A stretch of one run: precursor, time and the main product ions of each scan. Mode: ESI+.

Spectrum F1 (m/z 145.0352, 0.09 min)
84.9597 28.4;
97.0076 7.0;
102.9701 4.3;
121.9661 11.9;
122.0192 100.0

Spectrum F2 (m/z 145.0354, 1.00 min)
84.9598 20.5;
97.0077 8.2;
118.0651 16.6;
121.9666 6.8;
122.0192 100.0

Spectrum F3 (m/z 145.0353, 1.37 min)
84.9599 22.0;
97.0076 8.7;
121.9662 7.8;
122.0192 100.0

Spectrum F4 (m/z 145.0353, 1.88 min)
84.9598 24.1;
97.0077 6.5;
102.9704 4.4;
121.9662 11.3;
122.0192 100.0

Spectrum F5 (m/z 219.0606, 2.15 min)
60.0623 1.9;
62.9821 5.9;
88.9329 2.1;
114.8555 2.3;
120.0806 3.6;
133.0236 15.8;
149.0181 16.2;
192.1307 2.3;
200.9751 2.5;
219.0607 100.0

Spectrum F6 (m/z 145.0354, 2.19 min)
84.9598 16.0;
97.0077 7.8;
121.9661 13.1;
122.0192 100.0

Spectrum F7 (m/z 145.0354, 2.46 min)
84.9598 20.3;
97.0077 11.3;
121.9662 18.3;
122.0192 100.0

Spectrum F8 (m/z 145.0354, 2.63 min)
84.9597 15.1;
97.0075 7.0;
121.9661 15.2;
122.0192 100.0

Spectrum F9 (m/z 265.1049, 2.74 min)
84.8700 5.4;
136.0758 13.3;
192.1024 10.9;
223.1418 13.4;
237.1236 13.7;
265.1042 100.0

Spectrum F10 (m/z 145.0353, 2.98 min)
84.9597 14.2;
97.0075 7.7;
121.9662 20.8;
122.0192 100.0

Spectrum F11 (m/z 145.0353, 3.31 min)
62.9296 4.2;
84.9598 12.2;
97.0077 8.1;
121.9662 20.0;
122.0192 100.0

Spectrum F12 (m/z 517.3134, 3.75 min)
70.0654 11.6;
127.0823 6.5;
172.1217 5.9;
289.9578 7.3;
517.3165 100.0

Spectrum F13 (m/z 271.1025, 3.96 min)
71.9367 1.5;
75.9446 1.4;
87.9770 33.9;
158.0641 2.0;
159.0664 2.5;
201.0249 1.8;
230.0561 1.9;
253.1960 3.3;
271.1030 100.0

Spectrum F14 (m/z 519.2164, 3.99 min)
62.9821 10.5;
87.9770 76.9;
152.9645 19.0;
271.1024 72.7;
293.0843 100.0;
311.0947 96.5;
312.0983 7.9

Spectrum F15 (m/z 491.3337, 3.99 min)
79.7752 1.5;
129.7970 1.5;
173.3945 1.6;
312.2422 2.0;
491.3348 100.0

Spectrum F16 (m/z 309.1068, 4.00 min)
60.9647 1.7;
83.8842 2.5;
91.0987 2.0;
143.0864 2.2;
150.0097 2.0;
159.0393 19.5;
159.1169 3.6;
235.1484 2.5;
251.1785 2.8;
281.2276 2.7;
291.2092 4.2;
309.1071 100.0

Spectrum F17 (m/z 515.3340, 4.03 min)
141.1598 3.3;
154.8852 2.8;
193.9929 3.5;
228.7904 3.1;
347.0220 3.4;
375.0891 16.7;
445.1647 11.1;
502.6625 3.9;
515.3408 100.0

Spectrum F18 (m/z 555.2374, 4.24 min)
53.0559 4.0;
62.9822 22.5;
102.9742 6.2;
105.0035 100.0;
127.9695 33.1;
162.8971 4.0;
187.0179 26.9;
192.1393 5.0;
286.1004 33.5;
289.1120 9.5;
311.0945 75.6;
329.1053 10.7;
459.4594 4.4

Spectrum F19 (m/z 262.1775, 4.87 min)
64.9778 25.5;
74.0155 5.2;
80.9850 6.7;
90.9767 10.2;
135.1168 6.8;
144.1026 6.6;
188.7783 6.2;
262.1782 100.0

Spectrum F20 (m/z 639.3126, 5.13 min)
212.0661 22.8;
224.0659 100.0;
313.1514 10.5;
315.1675 4.7;
335.1341 70.8;
337.1504 22.0;
347.1342 26.3

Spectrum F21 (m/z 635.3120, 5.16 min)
68.9983 4.0;
75.1031 4.1;
224.0604 21.5;
257.9734 4.6;
331.1358 5.4;
349.1441 100.0;
349.1827 6.4;
367.1547 22.3;
456.2162 6.6;
510.2284 8.3;
514.9477 4.8

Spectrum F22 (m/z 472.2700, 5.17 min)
53.9842 5.2;
63.9676 5.6;
80.9480 69.1;
108.9042 6.8;
282.8011 7.3;
335.6643 7.9;
346.1829 8.3;
431.2453 71.3;
449.2576 100.0;
450.2645 13.4

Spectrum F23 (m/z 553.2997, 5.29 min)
147.8400 5.6;
148.0737 19.2;
186.2042 5.2;
202.0838 100.0;
278.7102 6.5;
327.1683 35.5

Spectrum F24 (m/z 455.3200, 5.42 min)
103.1102 5.5;
157.0204 4.9;
159.1171 5.0;
201.2440 4.5;
413.2662 100.0;
414.2675 50.9;
455.3147 19.4

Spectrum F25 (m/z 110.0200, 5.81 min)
67.0545 14.3;
77.9990 6.8;
87.0041 100.0;
96.0093 9.6

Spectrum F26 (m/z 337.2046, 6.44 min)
84.9456 3.4;
180.1501 3.3;
215.7746 3.5;
319.1945 16.4;
337.2043 100.0

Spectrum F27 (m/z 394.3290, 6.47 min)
111.1503 5.4;
247.9585 5.6;
353.1773 7.3;
394.3290 100.0

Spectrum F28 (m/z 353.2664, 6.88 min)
51.0113 4.4;
80.9481 10.0;
90.9767 12.0;
128.8557 5.6;
172.1883 5.7;
353.2667 100.0

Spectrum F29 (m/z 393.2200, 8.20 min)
59.0785 4.2;
65.9307 5.2;
74.9088 5.2;
269.7304 6.4;
307.1347 8.5;
309.1521 12.7;
310.1540 5.6;
311.1662 12.6;
319.8282 5.8;
327.1617 7.1;
329.1775 100.0;
330.1776 10.0;
347.1879 29.4

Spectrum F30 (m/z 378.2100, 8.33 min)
72.9373 4.1;
228.0500 4.1;
333.1519 4.5;
335.1663 48.6;
337.1819 100.0;
338.1859 12.6;
355.1930 72.8;
356.1975 5.7

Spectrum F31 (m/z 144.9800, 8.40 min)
62.9294 20.0;
103.9555 12.5;
121.9661 100.0

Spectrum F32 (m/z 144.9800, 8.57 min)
62.9294 20.6;
103.9555 12.0;
121.9661 100.0

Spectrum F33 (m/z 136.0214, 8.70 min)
109.0763 8.6;
136.0215 100.0

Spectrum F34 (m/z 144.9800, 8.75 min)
62.9294 18.1;
103.9555 11.8;
121.9661 100.0

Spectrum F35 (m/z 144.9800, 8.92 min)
62.9294 18.5;
103.9555 11.2;
121.9661 100.0

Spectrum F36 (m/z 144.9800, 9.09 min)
62.9294 18.6;
103.9555 12.3;
121.9661 100.0

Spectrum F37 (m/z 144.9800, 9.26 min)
62.9294 17.6;
103.9555 11.2;
121.9661 100.0

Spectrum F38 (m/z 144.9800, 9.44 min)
62.9294 16.0;
103.9555 10.9;
121.9661 100.0

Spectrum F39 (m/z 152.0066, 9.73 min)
51.0168 12.0;
78.0582 18.5;
88.0042 85.9;
97.0095 100.0;
106.0151 19.6

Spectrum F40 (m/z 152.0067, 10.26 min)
50.9406 8.3;
88.0041 100.0;
97.0098 44.3;
115.9641 16.8

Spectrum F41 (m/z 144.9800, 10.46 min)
62.9295 18.7;
103.9556 11.1;
121.9661 100.0

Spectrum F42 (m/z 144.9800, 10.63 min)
62.9294 20.3;
103.9555 12.3;
121.9661 100.0

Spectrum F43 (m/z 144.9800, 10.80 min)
62.9295 18.0;
103.9555 13.1;
121.9661 100.0

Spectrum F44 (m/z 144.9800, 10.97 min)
62.9294 21.6;
103.9556 12.3;
121.9661 100.0

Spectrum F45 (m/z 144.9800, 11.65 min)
62.9294 18.5;
103.9554 12.5;
121.9660 100.0

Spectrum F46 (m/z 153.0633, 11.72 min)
76.8734 17.5;
77.9784 24.9;
87.9771 100.0;
153.0633 22.6

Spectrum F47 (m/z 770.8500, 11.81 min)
90.9766 55.6;
158.9641 57.8;
226.9515 100.0;
362.9268 12.6

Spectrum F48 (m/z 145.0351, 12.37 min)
84.9598 11.7;
97.0076 7.5;
121.9661 14.3;
122.0192 100.0

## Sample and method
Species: Rattus
Acquired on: Q Exactive
Preparation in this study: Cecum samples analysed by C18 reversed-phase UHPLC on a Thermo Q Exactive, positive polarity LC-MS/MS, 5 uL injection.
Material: cecum
Method: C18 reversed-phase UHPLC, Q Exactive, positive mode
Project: SEED - Rat Cecum
